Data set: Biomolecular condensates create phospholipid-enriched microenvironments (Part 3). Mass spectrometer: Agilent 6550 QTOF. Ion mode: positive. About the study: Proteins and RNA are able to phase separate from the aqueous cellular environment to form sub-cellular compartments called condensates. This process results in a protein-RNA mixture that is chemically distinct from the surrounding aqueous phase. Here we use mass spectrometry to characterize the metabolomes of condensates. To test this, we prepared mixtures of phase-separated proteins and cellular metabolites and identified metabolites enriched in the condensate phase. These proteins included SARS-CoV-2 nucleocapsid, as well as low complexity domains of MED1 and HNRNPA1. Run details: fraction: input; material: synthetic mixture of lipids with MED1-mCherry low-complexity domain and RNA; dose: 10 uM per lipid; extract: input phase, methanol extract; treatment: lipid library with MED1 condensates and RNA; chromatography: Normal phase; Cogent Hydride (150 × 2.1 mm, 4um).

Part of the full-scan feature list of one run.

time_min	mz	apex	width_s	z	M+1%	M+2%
19.47	227.159	8.3e3	80	-	-	-
19.50	327.209	1.2e4	145	-	-	-
19.50	269.174	7.3e3	15	-	-	-
19.62	205.086	8.7e3	144	-	-	-
19.62	425.291	7.3e3	8	-	-	-
19.67	121.051	8.9e3	37	-	-	-
19.67	241.216	7.2e3	5	-	-	-
19.67	341.197	7.0e3	7	-	-	-
19.70	227.159	8.6e3	34	-	-	-
19.75	629.153	7.0e3	7	-	-	-
19.77	269.174	7.7e3	17	-	-	-
19.80	177.088	8.1e3	9	-	-	-
19.83	255.231	7.3e3	13	-	-	-
19.83	342.227	7.0e3	7	-	-	-
19.85	241.216	7.0e3	13	-	-	-
19.86	341.198	7.4e3	23	-	-	-
19.88	171.136	7.4e3	13	-	-	-
19.90	300.165	6.9e3	16	-	-	-
19.91	163.039	7.2e3	19	-	-	-
19.96	257.176	7.3e3	21	-	-	-
20.00	219.173	7.5e3	16	-	-	-
20.06	265.179	9.1e3	229	-	-	-
20.10	342.226	6.6e3	10	-	-	-
20.11	247.095	7.4e3	11	-	-	-
20.21	277.251	9.2e3	183	-	-	-
20.34	163.038	7.4e3	7	-	-	-
20.36	385.091	1.2e4	170	-	-	-
20.36	227.160	8.0e3	7	-	-	-
20.46	323.185	7.9e3	10	-	-	-
20.49	313.195	8.6e3	53	-	-	-
20.54	265.253	1.1e4	194	-	-	-
20.54	261.108	8.3e3	11	-	-	-
20.73	265.180	9.8e3	6	-	-	-
20.79	165.054	8.7e3	8	-	-	-
20.84	327.210	1.1e4	19	-	-	-
20.86	257.176	8.6e3	8	-	-	-
20.94	265.180	8.4e3	11	-	-	-
20.96	352.154	4.3e4	154	-	-	-
21.07	249.185	1.1e4	8	-	-	-
21.12	328.212	1.0e4	172	-	-	-
21.14	265.180	9.0e3	4	-	-	-
21.22	379.182	1.5e4	150	-	-	-
21.22	291.195	9.3e3	19	-	-	-
21.27	367.172	1.9e4	155	-	-	-
21.34	327.211	9.5e3	13	-	-	-
21.40	265.179	9.4e3	9	-	-	-
21.60	165.054	1.1e4	38	-	-	-
21.60	265.251	9.5e3	8	-	-	-
21.60	267.158	9.4e3	15	-	-	-
21.75	346.009	3.3e4	96	-	-	-
21.78	265.180	9.4e3	19	-	-	-
21.80	249.221	1.1e4	218	-	-	-
21.85	249.184	1.1e4	35	-	-	-
21.90	267.158	1.0e4	8	-	-	-
22.03	265.180	1.1e4	6	-	-	-
22.10	327.205	1.1e4	27	-	-	-
22.16	461.358	1.4e4	253	-	-	-
22.23	328.212	1.1e4	19	-	-	-
22.26	132.065	1.9e4	321	-	-	-
22.30	249.220	9.8e3	8	-	-	-
22.71	327.205	1.2e4	12	-	-	-
22.81	306.129	2.6e4	287	-	-	-
22.89	427.280	1.3e4	280	-	-	-
22.99	318.938	4.7e4	169	-	-	-
23.01	353.239	2.7e4	336	-	-	-
23.01	367.222	2.7e4	433	-	-	-
23.01	399.248	2.2e4	424	-	-	-
23.01	332.954	1.4e4	66	-	-	-
23.02	317.941	1.2e4	21	-	-	-
23.06	312.986	2.3e4	160	-	-	-
23.06	240.960	1.2e4	14	-	-	-
23.07	327.998	2.7e4	154	-	-	-
23.12	381.239	1.3e4	278	-	-	-
23.12	141.090	1.2e4	12	-	-	-
23.14	171.134	1.4e4	114	-	-	-
23.16	315.982	1.2e4	17	-	-	-
23.17	267.158	1.2e4	35	-	-	-
23.24	155.069	1.4e4	30	-	-	-
23.26	149.059	1.6e4	270	-	-	-
23.27	314.983	1.9e4	113	-	-	-
23.29	171.133	1.4e4	15	-	-	-
23.31	513.945	1.3e4	77	-	-	-
23.47	239.159	2.0e4	11	-	-	-
23.49	255.122	1.9e4	328	-	-	-
23.49	163.037	1.3e4	11	-	-	-
23.52	310.121	2.6e4	276	-	-	-
23.57	236.005	1.4e4	45	-	-	-
23.79	265.251	1.4e4	12	-	-	-
23.89	171.133	1.4e4	11	-	-	-
23.95	357.989	1.5e4	146	-	-	-
23.97	249.107	3.3e4	149	-	-	-
24.12	239.160	2.3e4	62	-	-	-
24.17	327.206	1.3e4	12	-	-	-
24.17	461.356	1.2e4	4	-	-	-
24.25	263.235	1.8e4	368	-	-	-
24.51	236.003	1.1e4	4	-	-	-
24.56	295.101	2.7e4	91	-	-	-
24.63	204.111	1.5e4	88	-	-	-
24.66	310.234	4.2e4	157	-	-	-
24.66	165.053	2.3e4	177	-	-	-
